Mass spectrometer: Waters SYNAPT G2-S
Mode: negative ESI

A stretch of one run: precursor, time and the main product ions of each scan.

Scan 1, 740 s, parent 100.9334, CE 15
83.9306:100.0
84.9312:100.0
100.9328:88.9

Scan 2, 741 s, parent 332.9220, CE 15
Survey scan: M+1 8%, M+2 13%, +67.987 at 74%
98.9377:23.1
99.9267:21.8
112.9874:73.1
123.0054:42.3
135.0466:53.9
162.0341:48.7
165.0548:25.6
167.0321:38.5
186.0531:25.6
187.0355:28.2
223.0421:19.2
224.1900:17.9
227.2065:39.7
253.0521:100.0
265.0453:35.9
284.9497:28.2
315.0661:30.8
315.2596:66.7

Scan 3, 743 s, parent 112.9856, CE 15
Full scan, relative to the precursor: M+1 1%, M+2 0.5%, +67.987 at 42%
77.0503:83.3
78.2009:100.0

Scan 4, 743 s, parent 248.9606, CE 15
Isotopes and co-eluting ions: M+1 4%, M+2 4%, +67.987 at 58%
167.0452:29.0
199.0386:23.2
230.0328:100.0

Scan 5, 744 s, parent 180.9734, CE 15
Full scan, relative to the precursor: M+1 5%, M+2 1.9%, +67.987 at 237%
116.9275:72.9
162.0292:100.0

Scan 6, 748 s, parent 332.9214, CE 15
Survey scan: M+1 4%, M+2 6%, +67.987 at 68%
77.8870:7.0
89.0237:8.5
112.9849:39.8
113.1499:8.2
124.0073:8.6
130.9425:11.9
131.0377:22.6
135.0088:9.0
135.0546:6.6
137.0214:7.0
157.0266:9.9
181.0501:7.4
206.9892:11.5
214.0593:7.0
223.9930:6.6
227.1977:6.6
253.0502:100.0
254.0544:25.0
262.1384:10.7
267.9586:9.0

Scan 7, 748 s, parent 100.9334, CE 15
99.9258:100.0

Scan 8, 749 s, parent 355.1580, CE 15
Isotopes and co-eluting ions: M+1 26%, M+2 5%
99.9253:14.7
100.9327:8.2
116.9279:100.0
117.0967:12.5
117.9301:22.8
117.9616:8.2
118.9277:38.0
133.0662:7.6
137.8341:7.6
143.0880:9.8
146.0107:9.8
175.0441:13.6
226.2234:7.6
240.1105:11.4
241.2127:13.6
261.0884:12.5
268.0407:13.0
293.1552:13.6
294.1630:12.0
307.1356:7.6
311.1497:11.4
311.1661:16.3
311.2990:7.6
317.2110:12.0
339.2261:8.2
341.1418:27.7
355.1587:90.2

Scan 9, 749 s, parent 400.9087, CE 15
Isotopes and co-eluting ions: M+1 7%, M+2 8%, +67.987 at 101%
95.0133:18.5
112.9854:100.0
124.0050:14.4
141.0883:19.2
167.0316:11.6
178.0534:28.1
179.0700:15.8
183.0168:15.1
193.0538:14.4
194.9716:11.6
206.9866:10.3
208.9469:12.3
299.1050:23.3
316.2130:28.8
317.1722:47.3
344.2987:12.3
355.1837:13.7

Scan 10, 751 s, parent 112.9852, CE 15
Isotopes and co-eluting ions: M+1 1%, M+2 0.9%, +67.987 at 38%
54.5338:71.1
65.6676:100.0
88.9375:95.3
97.9310:85.7
99.9259:95.3

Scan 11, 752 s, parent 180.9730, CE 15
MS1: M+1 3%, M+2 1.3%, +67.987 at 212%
82.1771:84.3
138.3441:100.0

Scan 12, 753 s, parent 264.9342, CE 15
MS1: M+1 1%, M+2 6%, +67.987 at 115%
91.0546:25.6
99.9225:36.9
116.9260:21.5
118.0428:38.5
120.0455:29.2
133.0675:26.1
138.0177:46.1
160.0362:25.7
169.0088:55.4
187.9250:23.1
196.0977:46.1
203.1120:24.6
204.9699:29.2
217.0056:69.2
219.9915:50.8
224.0129:100.0
236.0458:47.6
240.0880:26.1

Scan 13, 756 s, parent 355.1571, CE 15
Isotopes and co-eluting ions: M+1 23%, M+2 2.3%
63.9693:8.4
99.9237:6.6
100.1374:12.3
108.9938:25.1
116.9278:53.3
117.9300:9.0
127.1112:9.7
160.0524:17.2
161.9929:9.7
166.9937:6.6
168.0269:9.3
186.9337:10.1
188.9887:10.1
197.1873:11.0
210.0549:8.4
212.0606:7.9
216.0469:17.6
227.1505:7.5
229.0258:18.1
251.9577:17.2
271.9741:15.9
283.1734:9.7
293.1596:15.4
311.1670:14.5
313.1760:7.0
327.2900:8.8
336.2484:8.4
355.1587:100.0

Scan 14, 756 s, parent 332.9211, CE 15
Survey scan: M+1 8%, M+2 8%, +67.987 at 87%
58.9434:33.3
83.0101:56.2
99.9310:45.3
112.9847:26.3
121.0327:42.1
123.0066:45.6
181.0103:100.0
220.1506:49.1
222.0831:26.3
224.0480:36.8
227.1950:49.1
240.0806:96.5
253.0497:81.5
253.0546:54.0
254.0554:33.3
265.0452:28.1
266.1448:26.3
272.9447:31.6

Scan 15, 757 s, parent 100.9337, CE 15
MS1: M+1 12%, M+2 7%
99.9236:100.0
100.9329:87.9

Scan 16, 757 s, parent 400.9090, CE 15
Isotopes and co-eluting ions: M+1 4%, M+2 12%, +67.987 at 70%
75.0075:73.3
108.9893:61.9
112.9851:81.0
197.0271:38.1
207.0096:42.8
214.0858:35.7
218.0023:35.7
223.1701:35.7
231.0407:83.3
299.1099:71.4
315.1086:38.1
317.1767:100.0
341.1729:61.9
350.1922:73.8
373.0922:81.0
374.1360:52.4

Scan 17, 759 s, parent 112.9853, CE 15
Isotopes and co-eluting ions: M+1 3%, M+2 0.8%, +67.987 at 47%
51.0606:100.0
52.8983:97.6
72.0811:69.4
96.0437:47.3

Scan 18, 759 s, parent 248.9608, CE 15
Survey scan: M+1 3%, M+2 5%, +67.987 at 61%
110.0046:70.4
122.0344:62.9
133.0522:77.8
137.0550:62.9
166.9970:85.2
191.9525:70.4
220.9594:100.0
233.0764:96.3

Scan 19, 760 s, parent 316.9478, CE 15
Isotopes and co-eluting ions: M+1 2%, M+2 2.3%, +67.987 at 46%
78.0134:46.4
111.0438:73.2
112.9851:33.9
119.0505:76.8
133.0665:39.3
137.0219:39.3
149.0602:32.2
152.0446:100.0
158.0014:50.0
181.0410:33.9
181.0503:50.0
191.0737:42.8
193.0508:33.9
198.0771:37.5
200.0443:60.7
203.0815:41.1
205.0567:53.6
205.0903:60.7
206.0565:75.0
206.0930:33.9
207.0966:51.8
220.0710:33.9
221.1152:41.1
233.0815:48.2
248.1002:84.6
249.1111:41.1
251.1255:50.0
269.0446:33.9

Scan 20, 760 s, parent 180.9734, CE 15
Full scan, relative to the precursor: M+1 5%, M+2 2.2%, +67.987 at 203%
119.0506:100.0
130.8778:94.5
151.0504:52.8

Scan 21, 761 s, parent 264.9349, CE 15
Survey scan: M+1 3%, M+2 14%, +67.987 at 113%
78.0403:60.0
94.0283:70.0
115.0322:100.0
120.1477:65.0
133.0359:57.5
145.0413:52.5
168.9721:85.0
171.9838:37.5
210.0304:40.0
211.1779:57.5
212.1036:57.5
216.9411:72.5
221.1231:42.5
231.1048:82.5
237.7406:40.0
237.9458:47.5
239.0350:75.0
248.0987:65.0

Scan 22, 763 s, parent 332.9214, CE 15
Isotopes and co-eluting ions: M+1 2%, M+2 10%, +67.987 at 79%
61.0688:20.5
93.0354:23.3
100.9335:20.5
108.0239:61.6
112.9845:21.9
131.0752:49.3
137.0259:24.7
150.1026:21.9
159.0453:50.7
164.0394:26.0
170.0659:20.5
179.1421:21.9
187.1674:20.5
238.0856:20.5
248.0224:24.7
249.0794:100.0
250.0510:21.9
253.0520:53.4
254.1137:35.6
271.1329:24.7
291.2322:21.9
314.0036:35.6

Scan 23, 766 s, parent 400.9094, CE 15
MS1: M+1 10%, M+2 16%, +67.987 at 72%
112.9850:100.0
117.0198:14.9
166.0606:12.4
167.0151:24.0
167.0357:24.8
185.1030:16.5
196.0085:15.7
201.8550:61.1
216.0883:19.0
216.8985:11.6
233.1558:23.1
243.8059:22.3
248.1037:11.6
294.0815:17.4
316.1228:14.1
322.0672:19.0
358.0564:14.9
382.9922:14.9

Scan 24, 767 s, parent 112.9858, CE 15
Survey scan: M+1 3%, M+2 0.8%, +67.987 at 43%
56.9251:66.1
66.0058:39.3
71.9796:100.0
75.9706:73.0
110.8916:26.8

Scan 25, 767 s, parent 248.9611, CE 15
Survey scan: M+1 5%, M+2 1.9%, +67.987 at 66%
85.0499:65.2
121.0302:100.0
122.0715:69.6
123.0383:87.0
132.9255:87.0
133.0311:73.9
139.9499:91.3
144.0469:69.6
152.0448:87.0
166.0285:65.2
166.9935:65.2
205.1216:65.2

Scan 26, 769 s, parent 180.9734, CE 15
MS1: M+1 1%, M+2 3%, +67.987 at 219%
119.0522:100.0
169.2337:60.0

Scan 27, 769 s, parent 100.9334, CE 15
99.9268:70.0
100.9367:100.0

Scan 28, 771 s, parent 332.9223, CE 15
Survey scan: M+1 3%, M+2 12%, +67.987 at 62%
62.9260:19.4
110.0625:23.2
112.9864:49.5
122.0352:10.0
126.0613:20.7
129.0512:27.6
133.0302:18.8
137.0516:22.6
191.0241:17.5
197.0995:18.2
201.8569:12.5
207.0655:16.9
208.0464:10.0
209.0066:14.4
212.0660:18.7
212.0737:10.7
221.0473:45.1
233.9437:10.0
236.0718:10.0
244.0227:20.1
245.0419:14.4
251.1274:13.8
253.0517:100.0
254.0527:10.7
264.0992:10.7
275.1323:11.3
289.3210:11.3
292.2499:46.4

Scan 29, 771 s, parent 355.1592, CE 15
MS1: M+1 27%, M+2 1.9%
82.9614:20.8
83.9307:9.2
84.9414:12.2
100.9342:82.5
101.9325:27.5
116.9276:100.0
117.9297:33.6
121.0278:9.8
139.0062:11.0
166.0860:17.7
197.1008:10.4
210.0564:9.2
218.9881:13.4
220.0474:12.8
221.0067:26.3
225.2207:28.7
248.0966:12.8
261.7469:11.6
278.1271:21.4
281.0057:11.0
302.6890:9.2
309.1651:9.8
311.1670:17.1
312.1707:11.6
326.9669:17.1
337.0531:12.2
355.1606:33.6

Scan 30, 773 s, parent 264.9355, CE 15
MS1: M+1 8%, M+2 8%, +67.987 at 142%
101.9176:27.6
109.0670:25.9
115.0406:55.2
125.9092:32.8
150.0188:25.9
164.0363:36.2
165.9789:39.6
175.1719:58.6
175.9558:25.9
182.0403:32.8
192.9148:43.1
197.0578:48.3
219.9272:32.8
221.1204:63.8
222.1257:58.6
224.0057:25.9
224.0478:43.1
249.0239:100.0

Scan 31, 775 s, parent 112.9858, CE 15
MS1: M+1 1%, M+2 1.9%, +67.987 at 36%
50.9275:24.2
60.9212:24.2
67.8912:100.0
108.8458:41.6

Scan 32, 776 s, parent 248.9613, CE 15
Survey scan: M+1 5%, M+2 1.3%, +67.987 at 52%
122.0123:55.1
125.0258:55.8
135.0068:74.4
137.0745:55.8
151.0516:100.0
170.0602:34.9
181.0126:88.4
183.0862:34.9
188.0731:55.8
218.9781:44.2
224.0937:58.2
233.0036:67.4
234.1155:58.2
236.2921:67.4

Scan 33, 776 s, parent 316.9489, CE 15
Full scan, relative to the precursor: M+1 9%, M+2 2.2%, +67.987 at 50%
66.9537:39.1
97.9992:95.7
105.0702:50.0
112.9859:47.8
115.0393:43.5
193.0533:54.3
205.0882:100.0
207.0530:37.0
275.0101:63.1
276.1312:30.4

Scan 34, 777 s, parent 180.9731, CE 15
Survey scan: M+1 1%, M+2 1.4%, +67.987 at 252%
53.4906:73.1
64.9787:57.7
155.0394:57.7
161.8896:100.0

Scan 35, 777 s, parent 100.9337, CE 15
101.2926:100.0

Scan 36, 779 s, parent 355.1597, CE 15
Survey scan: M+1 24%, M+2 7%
84.9384:23.5
100.9237:11.8
116.9281:37.0
129.9619:16.3
136.9862:32.5
139.0002:11.1
153.0164:29.6
218.9836:11.8
225.1148:34.0
267.8222:40.7
279.0732:16.3
283.1740:17.0
290.1296:11.8
293.1560:27.1
293.1635:11.3
299.0066:11.1
310.8612:12.6
311.1694:100.0
312.1700:42.2
330.0960:11.8
338.0592:14.1
355.1647:44.4

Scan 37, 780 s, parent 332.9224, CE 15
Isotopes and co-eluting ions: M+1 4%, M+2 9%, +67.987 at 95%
97.0047:19.2
104.0254:26.3
112.9881:14.4
144.0464:42.4
145.0506:27.1
152.9941:21.2
182.0667:16.1
193.0084:15.3
193.0282:15.3
196.0644:26.3
203.0305:22.9
204.1072:44.1
206.0595:17.8
212.0753:55.1
220.0695:13.6
223.0575:39.0
224.0444:20.3
233.1930:18.6
236.0872:14.3
253.0527:100.0
254.0537:12.7
255.2291:44.9
265.0444:16.9
266.0601:13.6
273.2257:22.0
315.0200:14.4

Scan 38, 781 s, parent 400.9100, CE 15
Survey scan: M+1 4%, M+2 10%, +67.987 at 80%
82.0895:17.8
112.9851:100.0
239.0578:12.6
262.1237:20.0
287.0819:12.6
291.1210:24.4
307.0814:31.9
321.0437:14.1
331.0885:17.8
343.0134:19.3

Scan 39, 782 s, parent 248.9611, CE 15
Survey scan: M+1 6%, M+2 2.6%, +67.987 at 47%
65.9687:100.0
69.0655:10.9
71.9893:26.8
99.9285:14.5
109.1360:19.6
115.9016:22.5
122.0375:13.8
127.0139:13.8
131.9674:10.9
145.0442:10.9
146.8649:37.7
156.9406:15.2
181.9103:75.3
187.8843:29.0
194.0668:21.7
195.0599:10.9
206.0546:37.0
231.0073:13.0
233.0830:34.1

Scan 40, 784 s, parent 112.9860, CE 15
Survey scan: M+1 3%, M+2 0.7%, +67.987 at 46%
58.9658:51.4
66.1946:100.0
88.2411:60.0
99.9258:54.3

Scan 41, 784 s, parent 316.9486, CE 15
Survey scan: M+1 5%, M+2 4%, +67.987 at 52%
112.9852:100.0
148.9838:29.2
177.0507:15.6
177.0896:20.8
182.0478:20.8
189.0650:23.9
205.0868:79.2
218.1058:35.4
245.0107:29.2
248.1066:19.8
251.0854:59.9
251.0942:9.9
252.1326:15.6
260.0804:71.9
286.0651:27.1

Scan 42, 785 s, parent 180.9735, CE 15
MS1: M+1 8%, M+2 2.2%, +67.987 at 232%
136.0389:70.8
155.0349:100.0

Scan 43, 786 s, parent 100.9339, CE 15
99.9262:100.0
100.9344:97.9

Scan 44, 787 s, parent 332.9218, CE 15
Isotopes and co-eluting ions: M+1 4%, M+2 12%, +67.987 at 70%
61.9893:17.4
70.8794:20.5
111.9534:25.8
112.9851:23.4
116.9319:17.4
117.0363:22.7
134.0457:17.3
143.9505:65.9
156.9676:14.4
177.1027:37.1
180.9713:16.7
187.0414:15.8
197.0847:38.6
220.1003:32.6
225.0567:16.7
234.1239:16.7
238.0479:18.9
248.9583:23.5
249.7418:28.8
253.0516:100.0
255.0583:31.1
263.1209:29.5
265.0746:22.7
265.0918:25.8
267.1432:15.1
277.3329:34.8
296.9511:40.2
320.0330:23.5

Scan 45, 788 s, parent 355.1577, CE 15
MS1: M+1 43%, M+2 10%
95.0498:11.0
116.9276:15.8
116.9334:35.2
117.0473:18.0
117.9268:19.6
118.9334:48.6
124.0072:26.7
125.0992:14.9
225.2236:14.9
227.9936:13.3
240.1115:31.4
267.0284:18.0
293.1567:11.8
299.0086:11.8
317.1759:11.8
330.1537:14.1
355.1584:100.0

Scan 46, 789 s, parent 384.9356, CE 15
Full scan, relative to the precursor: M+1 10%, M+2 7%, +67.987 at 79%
112.9849:53.3
115.0398:35.0
116.9287:26.7
135.0574:76.7
178.0611:65.0
180.9777:33.3
183.0210:43.3
190.9947:81.7
205.0756:100.0
216.9721:36.7
255.2612:31.7
256.0374:40.0
306.0359:46.7
342.1630:31.7

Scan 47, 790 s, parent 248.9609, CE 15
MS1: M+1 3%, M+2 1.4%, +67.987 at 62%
54.0092:42.9
91.8865:29.0
99.9267:42.0
110.0361:100.0
112.8839:95.7
113.9884:29.0
118.9525:33.3
121.0290:52.2
137.9231:47.8
148.9705:52.2
149.8492:42.0
150.0036:73.9
155.1874:79.7
167.8355:46.4
168.0139:75.3
173.1317:36.2
184.0991:49.2
213.2212:29.0
220.9402:36.2
221.0481:36.2
221.1252:42.0
221.1527:37.7
222.1732:33.3
224.1119:30.4
229.9350:66.7
232.0465:36.2
232.8064:49.3
245.9767:31.9

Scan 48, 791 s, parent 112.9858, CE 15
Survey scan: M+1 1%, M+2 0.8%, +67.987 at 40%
90.6285:100.0
99.9256:43.2

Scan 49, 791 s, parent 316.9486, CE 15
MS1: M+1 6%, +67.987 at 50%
108.0192:40.4
112.9831:100.0
112.9898:66.1
147.0714:44.4
165.0423:58.3
165.0929:89.8
173.0265:49.4
175.0339:92.0
180.0430:69.6
186.0581:83.1
188.1043:92.0
215.0432:51.7
215.0726:35.9
218.0024:58.3
233.0767:65.1
234.9623:69.6
241.0640:74.1
273.0352:78.6
276.8925:58.3
290.9585:65.1

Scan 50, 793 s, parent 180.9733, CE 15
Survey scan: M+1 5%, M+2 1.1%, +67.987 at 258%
79.4447:71.4
83.0258:64.3
83.2848:100.0
83.6457:92.8
119.0486:53.6
143.4837:53.6
173.2329:67.2

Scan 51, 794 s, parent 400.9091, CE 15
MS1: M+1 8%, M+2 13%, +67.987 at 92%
109.9319:7.4
112.9855:100.0
113.1235:6.9
119.0497:8.9
164.9947:13.4
186.0234:23.8
206.9395:8.9
210.1016:10.4
309.1033:13.9
332.1862:16.3
358.9883:15.8
381.0223:11.9
